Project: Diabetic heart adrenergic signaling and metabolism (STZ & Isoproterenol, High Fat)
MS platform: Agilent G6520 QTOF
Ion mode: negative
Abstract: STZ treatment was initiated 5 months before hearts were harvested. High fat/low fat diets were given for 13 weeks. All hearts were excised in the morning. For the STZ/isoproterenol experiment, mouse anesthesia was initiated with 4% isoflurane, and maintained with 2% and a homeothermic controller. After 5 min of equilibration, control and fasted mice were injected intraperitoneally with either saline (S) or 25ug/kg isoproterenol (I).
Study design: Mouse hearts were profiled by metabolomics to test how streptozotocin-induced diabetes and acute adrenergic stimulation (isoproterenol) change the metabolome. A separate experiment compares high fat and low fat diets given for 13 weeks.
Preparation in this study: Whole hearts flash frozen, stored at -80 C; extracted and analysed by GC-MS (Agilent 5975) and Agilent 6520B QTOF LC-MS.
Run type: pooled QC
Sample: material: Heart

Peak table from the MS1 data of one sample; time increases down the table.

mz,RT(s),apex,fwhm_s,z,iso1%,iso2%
516.033,1203,2.0e3,12,-,-,-
509.977,1203,1.5e3,13,-,-,-
527.988,1203,1.4e3,14,-,-,-
638.129,1203,1.1e3,8,-,-,-
483.976,1203,1.0e3,15,-,-,-
576.052,1204,2.5e3,12,1,26,-
835.026,1204,1.3e3,5,-,-,-
581.953,1204,1.2e3,5,-,-,-
851.006,1204,9.6e2,4,-,-,-
485.971,1205,2.6e3,6,-,-,-
588.051,1205,2.0e3,11,-,-,-
487.981,1205,1.3e3,9,-,-,-
813.050,1205,1.3e3,7,-,-,-
529.973,1205,1.2e3,6,-,-,-
525.955,1205,9.2e2,6,-,-,-
481.970,1206,4.4e3,8,1,17,-
604.048,1206,2.2e3,9,1,21,-
585.952,1206,2.2e3,7,-,-,-
459.034,1206,1.8e3,7,-,-,-
603.930,1206,1.1e3,6,-,-,-
601.924,1206,1.1e3,6,-,-,-
545.933,1206,9.6e2,5,-,-,-
565.945,1207,1.4e3,7,-,-,-
683.925,1207,1.1e3,5,-,-,-
459.983,1208,4.6e3,6,1,20,-
200.935,1209,1.0e3,7,-,-,-
113.930,1209,9.4e2,8,-,-,-
114.927,1210,3.9e3,8,-,-,-
121.022,1210,2.4e3,10,-,-,-
372.836,1210,9.6e2,9,-,-,-
78.954,1211,4.7e3,51,-,-,-
254.967,1211,3.2e3,5,-,-,-
1033.906,1211,3.0e3,9,1,25,13
165.010,1211,1.9e3,9,-,-,-
280.899,1211,1.1e3,8,-,-,-
96.963,1212,2.8e3,46,-,-,-
360.860,1212,1.1e3,36,-,-,-
232.894,1213,4.6e3,13,-,-,-
220.889,1213,1.2e3,39,-,-,-
238.890,1213,1.1e3,42,-,-,-
531.253,1213,1.1e3,47,-,-,-
315.868,1214,9.0e2,7,-,-,-
330.869,1215,2.4e3,16,-,-,-
436.804,1215,2.3e3,31,-,-,-
352.844,1215,2.1e3,41,-,-,-
237.891,1215,1.1e3,40,-,-,-
434.824,1216,1.9e3,6,-,-,-
158.921,1216,1.8e3,26,-,-,-
450.819,1216,1.4e3,47,-,-,-
318.861,1216,1.4e3,35,-,-,-
414.828,1216,1.2e3,20,-,-,-
280.896,1216,1.1e3,19,-,-,-
298.853,1216,9.5e2,8,-,-,-
134.886,1216,9.0e2,10,-,-,-
1017.936,1217,1.9e3,29,1,28,-
316.862,1217,1.3e3,26,-,-,-
452.799,1217,1.1e3,30,-,-,-
336.872,1218,3.7e3,34,-,-,-
214.883,1218,1.7e3,26,-,-,-
454.807,1218,1.4e3,30,-,-,-
358.866,1218,1.3e3,43,-,-,-
356.838,1219,3.7e3,29,-,-,-
456.823,1219,9.9e2,27,-,-,-
134.915,1219,9.9e2,12,-,-,-
394.830,1220,2.3e3,29,-,-,-
476.804,1220,1.1e3,23,-,-,-
298.856,1221,1.0e3,14,-,-,-
194.935,1222,4.5e3,29,-,-,-
136.927,1222,1.1e3,9,-,-,-
472.801,1222,9.2e2,26,-,-,-
260.897,1223,1.3e3,23,-,-,-
278.848,1223,9.2e2,18,-,-,-
396.836,1224,1.3e3,29,-,-,-
340.860,1224,1.1e3,7,-,-,-
280.893,1224,1.0e3,8,-,-,-
118.944,1225,2.8e3,50,-,-,-
156.927,1225,2.8e3,43,-,-,-
376.827,1225,1.3e3,29,-,-,-
200.938,1226,1.1e3,50,-,-,-
505.239,1226,1.1e3,24,-,-,-
196.900,1226,1.1e3,13,-,-,-
330.874,1227,1.7e3,8,-,-,-
200.935,1227,9.5e2,10,-,-,-
276.879,1228,1.4e3,28,-,-,-
178.876,1229,1.6e3,33,-,-,-
235.903,1229,1.3e3,7,-,-,-
134.909,1229,1.1e3,5,-,-,-
281.235,1230,1.2e3,117,-,-,-
274.865,1232,1.3e3,33,-,-,-
374.832,1234,4.1e3,37,1,16,-
434.803,1235,2.3e3,16,-,-,-
340.863,1235,1.1e3,35,-,-,-
207.061,1236,1.1e3,9,-,-,-
175.936,1237,9.3e2,45,-,-,-
316.867,1238,9.4e2,5,-,-,-
340.859,1238,9.2e2,10,-,-,-
298.858,1239,1.0e3,19,-,-,-
396.841,1240,9.6e2,17,-,-,-
276.876,1242,1.4e3,26,-,-,-
398.837,1242,1.1e3,37,-,-,-
